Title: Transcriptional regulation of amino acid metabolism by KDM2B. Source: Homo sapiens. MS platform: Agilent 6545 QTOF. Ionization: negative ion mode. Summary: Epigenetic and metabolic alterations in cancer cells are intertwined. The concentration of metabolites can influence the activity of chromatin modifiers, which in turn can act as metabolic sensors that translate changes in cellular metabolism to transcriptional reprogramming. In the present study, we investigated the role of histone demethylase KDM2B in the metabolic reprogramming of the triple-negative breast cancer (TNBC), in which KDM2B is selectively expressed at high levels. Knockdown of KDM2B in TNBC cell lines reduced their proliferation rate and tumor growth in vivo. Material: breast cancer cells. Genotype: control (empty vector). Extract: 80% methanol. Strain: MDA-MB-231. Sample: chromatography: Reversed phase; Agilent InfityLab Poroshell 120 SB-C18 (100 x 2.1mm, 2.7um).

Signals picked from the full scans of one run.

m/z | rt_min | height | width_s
223.0239 | 8.36 | 2.1e5 | 3
273.1345 | 8.36 | 8.3e4 | 32
285.0006 | 8.36 | 6.7e4 | 180
321.0567 | 8.36 | 4.5e4 | 3
610.3210 | 8.36 | 4.2e4 | 4
203.0203 | 8.37 | 1.2e5 | 18
909.9364 | 8.41 | 5.1e4 | 4
400.1185 | 8.43 | 9.6e4 | 4
342.2394 | 8.45 | 6.8e4 | 4
780.8873 | 8.45 | 5.9e4 | 5
142.9893 | 8.45 | 4.4e4 | 6
257.1025 | 8.46 | 1.2e5 | 13
238.0846 | 8.46 | 4.5e4 | 5
188.9969 | 8.47 | 5.0e4 | 16
458.1055 | 8.49 | 1.3e5 | 5
264.0875 | 8.50 | 2.2e5 | 7
776.8112 | 8.50 | 4.3e4 | 4
275.0575 | 8.54 | 9.1e4 | 40
321.0175 | 8.54 | 4.4e4 | 10
393.1915 | 8.55 | 7.0e4 | 4
257.0049 | 8.55 | 6.3e4 | 9
267.0099 | 8.55 | 5.4e4 | 128
371.2300 | 8.56 | 3.7e4 | 4
330.2033 | 8.57 | 4.1e4 | 4
133.0108 | 8.59 | 4.1e4 | 7
126.9998 | 8.59 | 3.8e4 | 52
536.2919 | 8.59 | 3.9e4 | 4
469.2673 | 8.60 | 3.5e5 | 4
157.0857 | 8.60 | 4.2e4 | 5
392.1824 | 8.61 | 6.6e4 | 4
359.1713 | 8.61 | 5.3e4 | 10
527.2519 | 8.63 | 8.4e4 | 5
792.8765 | 8.65 | 1.1e5 | 4
244.9849 | 8.66 | 1.7e5 | 135
143.0700 | 8.66 | 8.1e4 | 11
201.0219 | 8.66 | 6.8e4 | 5
358.1983 | 8.66 | 4.8e4 | 4
348.1921 | 8.67 | 3.7e5 | 4
127.0751 | 8.67 | 2.1e5 | 4
347.1346 | 8.68 | 1.4e5 | 4
355.0650 | 8.69 | 1.1e5 | 5
342.2394 | 8.70 | 2.6e5 | 4
223.0190 | 8.72 | 1.3e5 | 127
379.0866 | 8.72 | 9.9e4 | 5
314.2089 | 8.72 | 7.6e4 | 4
759.1815 | 8.73 | 1.7e5 | 5
407.2068 | 8.73 | 1.0e5 | 4
700.2971 | 8.73 | 4.7e4 | 4
658.7858 | 8.75 | 5.9e4 | 5
267.0513 | 8.75 | 1.3e5 | 4
257.1025 | 8.76 | 1.4e5 | 13
497.2400 | 8.76 | 7.1e4 | 5
197.0812 | 8.77 | 3.8e4 | 11
202.0375 | 8.78 | 7.3e4 | 123
168.0290 | 8.78 | 3.9e4 | 4
347.1345 | 8.79 | 2.2e5 | 4
986.9654 | 8.79 | 1.4e5 | 3
231.0499 | 8.79 | 8.9e4 | 65
330.2032 | 8.79 | 6.3e4 | 4
180.9880 | 8.82 | 1.1e5 | 128
224.9179 | 8.83 | 1.7e5 | 43
235.0405 | 8.83 | 5.3e4 | 4
170.9862 | 8.83 | 4.8e4 | 6
372.2140 | 8.84 | 6.7e4 | 4
205.9315 | 8.84 | 5.2e4 | 281
274.0607 | 8.84 | 4.4e4 | 63
173.0446 | 8.84 | 8.3e4 | 9
674.3529 | 8.84 | 6.7e4 | 4
270.1167 | 8.84 | 4.3e4 | 4
303.0072 | 8.85 | 3.7e4 | 3
364.1882 | 8.86 | 2.9e5 | 4
566.3101 | 8.89 | 1.5e5 | 4
235.0224 | 8.89 | 4.9e4 | 8
721.2968 | 8.92 | 6.9e4 | 4
724.8981 | 8.92 | 6.3e4 | 4
458.1060 | 8.93 | 1.9e5 | 4
157.0495 | 8.93 | 4.8e4 | 124
928.4838 | 8.93 | 3.9e4 | 4
171.0652 | 8.95 | 6.6e4 | 4
374.2120 | 8.96 | 3.4e5 | 4
229.1077 | 8.98 | 1.3e5 | 8
257.0052 | 8.98 | 6.2e4 | 71
231.0499 | 8.99 | 8.3e4 | 11
256.1550 | 8.99 | 5.9e4 | 5
184.0159 | 8.99 | 4.2e4 | 4
274.1122 | 9.00 | 8.2e4 | 4
662.3326 | 9.00 | 6.2e4 | 5
206.0325 | 9.00 | 4.3e4 | 109
191.0338 | 9.01 | 4.5e4 | 6
137.0232 | 9.02 | 2.2e5 | 6
479.1969 | 9.02 | 7.9e4 | 4
188.9968 | 9.04 | 4.1e4 | 8
287.1135 | 9.04 | 4.1e4 | 10
142.9894 | 9.07 | 4.6e4 | 13
387.0095 | 9.07 | 4.0e4 | 70
379.0971 | 9.08 | 1.3e5 | 5
534.2925 | 9.08 | 1.0e5 | 5
315.1446 | 9.08 | 8.1e4 | 15
660.3043 | 9.08 | 4.0e4 | 5
697.3437 | 9.10 | 1.1e5 | 4
712.3098 | 9.11 | 2.0e5 | 5
307.0410 | 9.13 | 3.0e5 | 93
616.2415 | 9.13 | 6.1e4 | 6
342.2394 | 9.15 | 2.2e5 | 5
560.2333 | 9.17 | 3.3e5 | 5
478.2432 | 9.18 | 1.1e5 | 4
231.0866 | 9.18 | 1.1e5 | 4
247.0003 | 9.19 | 2.4e5 | 84
1078.0457 | 9.19 | 1.2e5 | 4
293.0064 | 9.19 | 8.3e4 | 135
289.1291 | 9.19 | 5.0e4 | 5
1101.0470 | 9.19 | 4.1e4 | 4
192.9885 | 9.20 | 1.1e5 | 160
710.3207 | 9.20 | 4.2e4 | 5
349.1771 | 9.21 | 5.2e4 | 6
228.9897 | 9.22 | 1.5e5 | 99
286.9959 | 9.22 | 1.0e5 | 109
234.0254 | 9.22 | 6.0e4 | 7
143.0700 | 9.22 | 4.3e4 | 9
513.1556 | 9.23 | 1.1e5 | 5
934.1470 | 9.23 | 5.7e4 | 5
100.0753 | 9.24 | 5.3e4 | 5
173.0809 | 9.25 | 1.4e5 | 6
256.1550 | 9.26 | 5.2e4 | 6
795.3175 | 9.26 | 4.6e4 | 5
192.0480 | 9.26 | 4.1e4 | 5
1116.5516 | 9.27 | 6.2e4 | 4
759.1816 | 9.29 | 3.1e5 | 4
601.2982 | 9.29 | 7.9e4 | 4
259.1183 | 9.29 | 5.2e4 | 28
443.1972 | 9.29 | 4.8e4 | 4
1116.0541 | 9.29 | 3.7e4 | 4
176.9971 | 9.35 | 1.3e5 | 182
191.0338 | 9.36 | 4.8e4 | 5
353.0494 | 9.36 | 4.5e4 | 5
186.9975 | 9.37 | 5.2e4 | 78
313.0118 | 9.37 | 3.9e4 | 9
276.9917 | 9.38 | 3.3e5 | 147
513.1556 | 9.38 | 1.5e5 | 5
258.1707 | 9.38 | 5.7e4 | 5
375.0997 | 9.38 | 4.0e4 | 5
243.1234 | 9.39 | 7.2e4 | 8
754.8524 | 9.39 | 7.2e4 | 4
345.0856 | 9.39 | 4.5e4 | 2
752.3836 | 9.39 | 4.4e4 | 4
281.0053 | 9.39 | 4.2e4 | 11
419.0891 | 9.39 | 3.9e4 | 6
389.0755 | 9.39 | 3.8e4 | 6
297.1345 | 9.41 | 5.1e4 | 4
479.1596 | 9.42 | 6.2e4 | 5
400.1639 | 9.42 | 5.0e4 | 4
447.2615 | 9.42 | 3.8e4 | 5
521.2608 | 9.43 | 5.3e4 | 5
267.0104 | 9.43 | 4.7e4 | 91
179.0341 | 9.44 | 4.5e4 | 8
356.2546 | 9.45 | 5.6e4 | 4
493.2673 | 9.45 | 5.1e4 | 4
189.0179 | 9.45 | 5.0e4 | 10
377.0436 | 9.45 | 3.7e4 | 25
1051.5282 | 9.47 | 2.5e5 | 3
200.1281 | 9.48 | 1.6e5 | 6
406.1976 | 9.48 | 8.7e4 | 4
317.0062 | 9.48 | 7.9e4 | 209
315.1445 | 9.48 | 6.5e4 | 6
299.0158 | 9.49 | 5.9e4 | 206
609.2602 | 9.50 | 2.7e5 | 4
206.9879 | 9.50 | 6.9e4 | 96
283.0209 | 9.50 | 6.2e4 | 98
273.1345 | 9.50 | 4.1e4 | 6
144.9907 | 9.51 | 1.1e5 | 164
375.0999 | 9.53 | 7.7e4 | 5
343.0892 | 9.54 | 2.2e5 | 6
143.0700 | 9.55 | 4.2e4 | 15
229.1341 | 9.56 | 3.6e5 | 5
373.0839 | 9.56 | 1.4e5 | 5
273.1242 | 9.56 | 4.4e4 | 4
188.9969 | 9.56 | 4.2e4 | 9
419.0894 | 9.56 | 4.2e4 | 5
379.0972 | 9.57 | 2.1e5 | 5
387.0779 | 9.57 | 1.2e5 | 5
513.1556 | 9.57 | 8.7e4 | 6
258.1710 | 9.57 | 6.4e4 | 5
1160.6047 | 9.57 | 5.2e4 | 5
557.2612 | 9.58 | 3.9e4 | 5
241.0104 | 9.60 | 2.8e5 | 211
271.1184 | 9.60 | 4.7e4 | 112
209.0033 | 9.61 | 1.5e5 | 216
283.0003 | 9.61 | 5.8e4 | 5
285.0164 | 9.62 | 4.6e4 | 5
343.1398 | 9.64 | 4.7e4 | 5
361.1502 | 9.65 | 5.7e4 | 6
333.0183 | 9.68 | 1.1e5 | 54
191.0339 | 9.68 | 6.3e4 | 7
866.3556 | 9.68 | 6.1e4 | 5
438.1343 | 9.68 | 5.4e4 | 4
349.1771 | 9.68 | 4.0e4 | 4
189.0179 | 9.69 | 4.5e4 | 4
477.2724 | 9.70 | 3.7e5 | 5
294.9821 | 9.70 | 3.8e4 | 29
257.1394 | 9.71 | 6.8e4 | 11
